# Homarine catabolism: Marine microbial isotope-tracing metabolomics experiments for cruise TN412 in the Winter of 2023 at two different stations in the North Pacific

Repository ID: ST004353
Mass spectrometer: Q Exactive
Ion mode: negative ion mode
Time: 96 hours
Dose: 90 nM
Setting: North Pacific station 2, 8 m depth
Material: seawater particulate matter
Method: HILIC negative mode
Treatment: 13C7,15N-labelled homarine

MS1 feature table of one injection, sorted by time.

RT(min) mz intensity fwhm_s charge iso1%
21.43 214.081 1.1e5 17 - -
21.43 61.004 5.4e4 33 - -
21.46 107.024 4.7e5 7 - -
21.46 61.001 4.3e5 36 - -
21.46 61.017 3.7e5 6 - -
21.46 225.089 8.3e4 40 - -
21.46 108.044 5.6e4 48 - -
21.46 109.003 5.3e4 26 - -
21.48 261.913 4.9e4 15 - -
21.49 117.020 1.3e5 6 - -
21.49 61.027 7.9e4 93 - -
21.49 111.936 5.2e4 62 - -
21.51 127.014 5.5e4 52 - -
21.51 229.084 5.5e4 19 - -
21.51 167.045 5.5e4 8 - -
21.51 255.100 5.3e4 35 - -
21.51 164.065 4.6e4 22 - -
21.52 146.054 6.9e4 16 - -
21.54 121.028 1.1e5 33 - -
21.56 88.003 5.2e4 86 - -
21.57 61.115 1.7e5 20 - -
21.59 76.987 4.6e5 10 - -
21.59 124.014 5.7e4 8 - -
21.59 118.004 5.4e4 8 - -
21.60 214.082 1.1e5 5 - -
21.65 89.013 1.8e5 7 - -
21.65 107.037 7.3e4 25 - -
21.65 220.083 5.8e4 29 - -
21.66 61.001 2.2e5 8 - -
21.74 244.084 4.5e4 18 - -
21.76 61.017 4.3e5 4 - -
21.76 211.912 5.6e4 27 - -
21.79 131.035 5.0e5 12 1 9
21.79 137.035 2.5e5 71 - -
21.79 119.060 1.1e5 23 - -
21.79 95.060 8.7e4 7 - -
21.79 92.013 6.9e4 7 - -
21.79 155.045 6.7e4 7 - -
21.79 207.953 5.8e4 28 - -
21.79 69.016 5.7e4 20 - -
21.80 86.024 4.5e5 216 - -
21.80 117.020 1.1e5 17 - -
21.80 164.082 1.1e5 8 - -
21.80 204.089 8.8e4 13 - -
21.80 243.100 6.5e4 11 - -
21.80 189.041 6.4e4 12 - -
21.80 96.044 6.4e4 13 - -
21.80 83.032 5.2e4 28 - -
21.80 168.077 4.7e4 8 - -
21.80 146.046 4.6e4 13 - -
21.83 61.036 5.0e4 15 - -
21.87 214.082 1.4e5 22 - -
21.90 112.051 6.3e4 5 - -
21.91 61.017 2.4e5 29 - -
21.93 241.923 5.9e4 8 - -
21.93 103.029 4.9e4 8 - -
21.93 218.068 4.9e4 26 - -
21.93 188.093 4.9e4 5 - -
21.94 61.001 2.4e5 10 - -
21.97 283.264 5.6e4 11 - -
21.99 61.017 3.6e5 5 - -
22.02 125.071 5.6e4 43 - -
22.02 121.059 4.6e4 18 - -
22.02 136.014 4.5e4 16 - -
22.04 90.009 4.4e5 24 - -
22.04 141.066 6.8e4 62 - -
22.04 211.073 4.6e4 7 - -
22.05 214.081 1.4e5 131 - -
22.10 61.017 5.1e5 7 - -
22.10 212.236 4.6e4 13 - -
22.10 188.093 4.5e4 7 - -
22.11 117.020 1.0e5 12 - -
22.16 124.014 4.6e4 19 - -
22.21 61.002 1.3e5 6 - -
22.22 185.083 8.6e4 6 - -
22.22 199.062 7.0e4 37 - -
22.22 215.009 5.8e4 23 - -
22.22 239.105 4.6e4 6 - -
22.24 159.067 4.1e5 153 - -
22.24 86.024 3.9e5 10 - -
22.24 98.024 3.5e5 136 - -
22.24 138.066 2.8e5 71 - -
22.24 133.040 2.5e5 73 - -
22.24 146.071 2.0e5 49 - -
22.24 172.062 1.9e5 47 - -
22.24 174.067 1.2e5 62 - -
22.24 162.078 1.1e5 11 - -
22.24 117.020 1.1e5 18 - -
22.24 189.041 4.8e4 38 - -
22.24 218.068 4.5e4 13 - -
22.25 186.933 6.0e4 31 - -
22.25 137.071 4.8e4 30 - -
22.30 137.940 2.0e5 171 - -
22.30 135.067 1.3e5 15 - -
22.30 201.078 1.2e5 44 - -
22.30 143.035 9.2e4 17 - -
22.30 115.014 8.7e4 7 - -
22.30 176.082 7.5e4 33 - -
22.30 66.017 5.6e4 15 - -
22.30 214.933 5.3e4 85 - -
22.30 145.040 4.5e4 22 - -
22.32 86.024 4.6e5 5 - -
22.32 124.051 4.4e5 43 - -
22.32 97.040 3.7e5 59 - -
22.32 116.024 2.6e5 54 - -
22.32 138.030 1.7e5 23 - -
22.32 84.008 1.3e5 22 - -
22.32 160.062 1.0e5 25 - -
22.32 184.937 9.5e4 62 - -
22.32 176.057 9.1e4 16 - -
22.32 203.093 8.4e4 21 - -
22.32 80.000 5.0e4 18 - -
22.33 80.964 3.9e5 97 - -
22.33 132.019 1.0e5 40 - -
22.33 61.036 7.8e4 29 - -
22.33 174.041 6.0e4 8 - -
22.33 178.073 5.8e4 47 - -
22.33 111.936 5.3e4 14 - -
22.33 160.070 4.9e4 29 - -
22.35 61.005 7.5e4 10 - -
22.35 124.039 6.2e4 9 - -
22.35 242.105 4.8e4 19 - -
22.36 61.003 8.4e4 10 - -
22.36 243.100 6.0e4 50 - -
22.38 94.979 4.7e5 41 - -
22.38 147.067 3.4e5 130 - -
22.38 230.105 8.0e4 29 - -
22.38 83.032 5.6e4 26 - -
22.38 93.019 4.8e4 38 - -
22.39 61.998 1.0e5 201 - -
22.41 102.055 6.0e4 97 - -
22.41 226.073 5.4e4 19 - -
22.41 149.082 5.2e4 16 - -
22.41 119.043 4.9e4 27 - -
22.41 218.104 4.6e4 11 - -
22.42 135.055 1.9e5 141 - -
22.42 184.062 1.1e5 34 - -
22.42 118.004 5.9e4 45 - -
22.42 125.071 5.7e4 27 - -
22.42 136.014 5.2e4 28 - -
22.42 199.073 5.0e4 25 - -
22.42 139.062 5.0e4 25 - -
22.42 144.019 5.0e4 38 - -
22.42 64.018 4.8e4 8 - -
22.42 168.077 4.7e4 33 - -
22.42 119.048 4.5e4 23 - -
22.47 109.941 1.1e5 46 - -
22.47 218.068 5.5e4 34 - -
22.47 255.100 5.3e4 36 - -
22.49 110.035 4.3e5 5 - -
22.49 158.046 1.1e5 39 - -
22.50 132.039 5.1e4 42 - -
22.52 118.040 3.8e5 5 - -
22.52 148.062 7.7e4 47 - -
22.52 61.036 7.4e4 28 - -
22.53 73.016 2.3e5 18 - -
22.53 137.071 4.9e4 25 - -
22.53 244.084 4.9e4 14 - -
22.53 123.067 4.6e4 33 - -
22.56 157.011 4.5e4 11 - -
22.61 61.115 1.5e5 27 - -
22.61 206.068 5.7e4 46 - -
22.61 80.024 4.5e4 19 - -
22.63 117.020 1.1e5 11 - -
22.67 174.041 4.6e4 13 - -
22.70 117.020 9.9e4 14 - -
22.72 94.979 4.4e5 17 - -
22.72 118.040 4.4e5 23 - -
22.72 76.990 4.0e5 79 - -
22.72 241.084 4.6e4 33 - -
22.73 61.017 2.1e5 14 - -
22.73 174.940 7.6e4 41 - -
22.73 61.004 4.5e4 15 - -
22.75 103.029 5.0e4 17 - -
22.76 185.046 6.7e4 13 - -
22.81 61.027 6.2e4 10 - -
22.84 81.045 5.1e5 4 - -
22.86 61.017 4.0e5 6 - -
22.86 211.912 6.0e4 45 - -
22.87 86.024 4.8e5 20 - -
22.87 96.959 2.2e5 4 - -
22.87 124.039 6.6e4 16 - -
22.87 98.966 5.6e4 45 - -
22.89 166.952 6.3e4 20 - -
22.90 61.001 3.0e5 8 - -
22.92 206.952 1.9e5 315 - -
22.93 82.040 3.7e5 5 - -
22.93 117.020 1.2e5 9 - -
22.95 146.046 4.6e4 47 - -
22.97 75.993 3.6e5 462 - -
23.01 98.024 4.8e5 46 - -
23.01 76.990 4.3e5 5 - -
23.03 94.979 4.0e5 11 - -
23.06 222.930 7.6e4 94 - -
23.07 122.966 9.0e4 6 - -
23.07 228.933 6.0e4 12 - -
23.11 207.953 5.7e4 68 - -
23.11 226.073 5.1e4 38 - -
23.12 94.992 1.8e5 72 - -
23.12 117.020 1.1e5 9 - -
23.12 148.062 5.8e4 23 - -
23.14 82.040 4.5e5 36 - -
23.14 94.029 2.6e5 31 - -
23.14 244.084 4.7e4 18 - -
23.15 164.939 4.8e4 37 - -
23.17 178.073 5.8e4 35 - -
23.17 263.912 5.0e4 32 2 48
23.17 166.025 4.9e4 10 - -
23.17 229.084 4.5e4 19 - -
23.23 61.004 5.5e4 20 - -
23.24 133.984 1.9e5 65 - -
23.24 94.040 8.8e4 43 - -
23.26 76.990 4.9e5 15 - -
23.26 191.975 9.2e4 47 - -
23.28 97.040 4.2e5 29 - -
23.28 164.057 4.6e4 24 - -
23.32 110.035 3.9e5 6 - -
23.32 80.964 3.1e5 4 - -
23.35 83.000 5.6e4 25 - -
23.38 97.040 4.8e5 13 - -
23.38 111.019 4.7e5 29 1 5
23.38 117.020 1.4e5 15 - -
23.38 100.003 1.2e5 23 - -
23.38 93.045 7.8e4 48 - -
23.38 206.068 6.1e4 26 - -
23.40 89.013 2.2e5 157 - -
23.40 244.084 6.0e4 8 - -
23.40 188.046 5.1e4 37 - -
23.40 112.984 4.7e4 10 - -
23.41 180.957 5.6e4 15 - -
23.43 165.030 4.8e4 14 - -
23.45 248.966 4.9e4 13 - -
23.46 121.028 1.2e5 15 - -
23.49 155.035 5.5e4 36 - -
23.49 128.045 5.2e4 18 - -
23.51 118.040 4.1e5 48 - -
23.51 145.040 4.7e4 55 - -
23.54 64.018 4.9e4 9 - -
23.55 94.979 4.8e5 40 - -
23.55 61.036 8.0e4 49 - -
23.57 85.003 2.2e5 17 - -
23.57 126.066 4.9e4 24 - -
23.58 135.030 1.9e5 38 - -
23.58 117.020 1.2e5 14 - -
23.58 61.028 5.7e4 12 - -
23.58 142.025 4.7e4 7 - -
23.58 164.057 4.4e4 13 - -
23.61 93.019 5.2e4 39 - -
23.63 61.017 3.3e5 6 - -
23.63 230.068 6.5e4 90 - -
23.63 164.065 6.0e4 19 - -
23.63 174.030 5.4e4 38 - -
23.65 75.993 4.5e5 100 - -
23.65 61.001 4.3e5 14 - -
23.65 141.001 9.7e4 46 - -
23.65 272.924 5.5e4 39 - -
23.66 61.027 7.7e4 135 - -
23.66 63.961 5.4e4 32 - -
23.66 78.958 4.6e4 23 - -
23.66 89.980 4.5e4 17 - -
23.71 110.024 2.3e5 39 - -
23.71 117.020 1.2e5 11 - -
23.72 75.008 5.1e5 39 - -
23.72 90.018 5.0e4 14 - -
23.72 64.018 4.8e4 6 - -
23.74 135.030 1.6e5 6 - -
23.74 150.959 7.7e4 88 - -
23.74 114.030 5.5e4 47 - -
23.74 139.062 4.8e4 74 - -
23.74 163.025 4.8e4 5 - -
23.74 178.073 4.8e4 10 - -
23.75 124.051 5.1e5 66 - -
23.75 82.040 3.9e5 20 - -
23.75 115.014 1.4e5 16 - -
23.75 64.005 5.3e4 20 - -
23.75 148.014 4.8e4 32 - -
23.75 178.025 4.5e4 11 - -
23.77 88.003 1.0e5 20 - -
23.77 208.950 7.3e4 8 - -
23.77 118.004 6.5e4 81 - -
23.77 206.057 5.5e4 10 - -
23.77 120.027 5.1e4 10 - -
23.77 103.002 4.5e4 14 - -
23.78 226.073 4.7e4 10 - -
23.80 192.077 7.0e4 101 - -
23.80 174.041 6.0e4 44 - -
23.80 144.019 5.5e4 59 - -
23.80 61.988 5.0e4 5 - -
23.80 165.066 4.6e4 46 - -
23.81 90.018 5.3e4 12 - -
23.81 80.024 5.1e4 14 - -
23.83 61.036 4.9e4 16 - -
23.85 133.984 1.8e5 44 - -
23.86 117.020 1.4e5 6 - -
23.86 183.041 5.0e4 6 - -
23.86 165.030 4.8e4 22 - -
23.88 61.017 2.4e5 11 - -
23.88 83.993 5.5e4 57 - -
23.88 129.055 5.1e4 56 - -
23.89 80.000 6.9e4 53 - -
23.89 100.998 6.4e4 25 - -
23.89 235.083 5.0e4 8 - -
23.91 107.037 6.7e4 17 - -
23.91 130.014 4.9e4 11 - -
23.92 125.071 6.1e4 55 - -
23.94 94.992 3.0e5 79 - -
23.94 214.081 1.4e5 32 - -
23.94 205.159 6.6e4 33 - -
23.94 78.958 5.3e4 6 - -
23.94 109.023 5.2e4 22 - -
23.94 204.089 5.1e4 6 - -
23.98 106.016 6.5e4 82 - -
24.01 140.046 4.0e5 61 - -
24.01 117.019 9.0e4 19 - -
24.01 84.021 4.9e4 14 - -
24.01 82.016 4.7e4 7 - -
24.01 139.062 4.5e4 7 - -
24.03 134.981 2.2e5 140 - -
24.03 208.950 5.7e4 15 - -
24.03 204.052 5.0e4 18 - -
24.05 109.014 7.5e4 8 - -
24.05 222.930 6.5e4 43 - -
24.05 157.011 5.5e4 22 - -
24.06 195.088 6.1e4 8 - -
24.06 124.059 5.0e4 8 - -
24.08 98.035 2.6e5 52 - -
24.08 112.003 1.7e5 26 - -
24.08 135.038 7.4e4 51 - -
24.08 80.013 6.9e4 44 - -
24.08 143.035 5.9e4 22 - -
24.08 151.014 5.8e4 37 - -
24.08 229.084 4.7e4 7 - -
24.09 76.990 4.7e5 32 - -
24.09 148.961 4.7e5 499 1 15
24.09 135.030 2.2e5 46 - -
24.09 151.025 5.8e4 15 - -
24.11 117.020 1.0e5 8 - -
24.11 152.082 5.3e4 5 - -
24.12 110.024 2.6e5 24 - -
24.12 85.028 1.1e5 81 - -
24.12 147.019 5.1e4 33 - -
24.12 157.061 5.0e4 48 - -
24.12 174.030 4.5e4 10 - -
24.14 61.017 4.0e5 5 - -
24.14 115.075 2.2e5 62 - -
24.15 61.017 2.3e5 6 - -
24.15 117.030 4.6e4 19 - -
24.15 174.041 4.6e4 14 - -
24.15 80.024 4.4e4 23 - -
24.17 80.916 1.2e5 19 - -
24.17 176.082 4.7e4 49 - -
24.20 80.964 4.6e5 57 - -
24.20 214.082 1.2e5 15 - -
24.22 215.009 6.0e4 40 - -
24.25 61.028 4.5e4 9 - -
24.26 123.019 4.1e5 65 - -
24.26 61.004 5.7e4 18 - -
24.28 61.036 6.3e4 7 - -
24.28 64.018 5.6e4 21 - -
24.28 145.040 5.1e4 21 - -
24.28 198.052 4.9e4 11 - -
24.31 190.918 6.5e4 55 - -
24.32 76.990 4.6e5 29 - -
24.32 94.029 3.6e5 65 - -
24.32 156.041 1.5e5 54 - -
24.32 90.018 7.8e4 22 - -
24.32 89.980 7.4e4 10 - -
24.32 272.924 6.2e4 20 - -
24.34 203.093 5.2e4 23 - -
24.35 169.025 5.1e4 17 - -
24.37 157.025 4.8e4 21 - -
24.39 88.003 1.2e5 47 - -
24.39 130.014 8.7e4 26 - -
24.39 223.083 7.0e4 33 - -
24.39 214.933 5.8e4 27 - -
24.39 96.027 5.7e4 29 - -
24.39 103.029 5.0e4 46 - -
24.39 165.049 4.9e4 17 - -
24.42 102.018 2.1e5 35 - -
24.42 115.014 2.1e5 56 - -
24.42 143.045 1.6e5 60 - -
24.42 123.038 1.2e5 50 - -
24.42 129.091 9.3e4 13 - -
24.42 94.040 9.1e4 7 - -
24.42 184.072 6.3e4 31 - -
24.42 77.013 6.0e4 19 - -
24.42 64.005 5.7e4 17 - -
24.42 159.040 5.2e4 39 - -
24.42 131.045 5.2e4 13 - -
24.42 141.049 5.0e4 8 - -
24.42 197.068 4.9e4 6 - -
24.43 100.039 2.1e5 67 - -
24.43 121.028 1.6e5 71 - -
24.43 121.003 8.5e4 17 - -
24.43 126.066 6.3e4 29 - -
24.43 219.052 5.1e4 28 - -
24.45 61.017 2.0e5 14 - -
24.45 66.017 6.4e4 5 - -
24.48 166.054 1.0e5 8 - -
24.48 157.011 4.9e4 9 - -
